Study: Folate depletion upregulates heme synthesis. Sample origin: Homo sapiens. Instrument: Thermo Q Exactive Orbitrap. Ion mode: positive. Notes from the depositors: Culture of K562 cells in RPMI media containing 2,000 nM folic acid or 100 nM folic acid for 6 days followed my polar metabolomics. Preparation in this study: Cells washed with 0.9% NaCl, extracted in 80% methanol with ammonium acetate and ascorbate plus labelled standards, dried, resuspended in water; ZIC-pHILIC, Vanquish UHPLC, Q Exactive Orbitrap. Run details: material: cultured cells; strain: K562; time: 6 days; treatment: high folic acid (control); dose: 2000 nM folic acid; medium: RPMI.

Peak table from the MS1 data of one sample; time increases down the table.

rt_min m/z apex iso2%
9.23 85.048 1.5e6 -
9.23 331.093 1.1e6 -
9.23 151.048 1.1e6 -
9.23 185.024 7.9e5 -
9.23 112.039 5.6e5 -
9.23 102.074 5.3e5 -
9.23 477.162 4.5e5 -
9.23 170.097 3.7e5 -
9.23 210.073 3.3e5 -
9.23 157.061 3.2e5 -
9.23 358.165 2.3e5 -
9.27 130.010 1.1e6 -
9.27 147.029 1.1e6 -
9.27 191.041 7.6e5 -
9.27 147.066 6.5e5 -
9.27 130.040 6.4e5 -
9.27 152.032 5.9e5 -
9.27 147.086 5.5e5 -
9.27 174.088 5.0e5 -
9.27 372.035 4.8e5 -
9.27 457.159 3.4e5 -
9.27 249.185 2.5e5 -
9.27 315.115 2.0e5 -
9.27 75.031 1.4e5 -
9.31 147.062 3.4e5 -
9.31 225.054 2.2e5 -
9.34 130.090 6.8e5 -
9.34 473.120 6.1e5 -
9.34 266.993 4.4e5 -
9.34 308.020 4.4e5 -
9.34 317.077 3.8e5 -
9.34 188.019 3.7e5 -
9.34 292.042 3.1e5 -
9.34 233.077 3.0e5 -
9.34 172.133 2.2e5 -
9.34 158.154 1.9e5 -
9.34 439.113 1.8e5 -
9.34 258.061 1.5e5 -
9.38 155.043 1.4e6 -
9.38 190.071 8.6e5 -
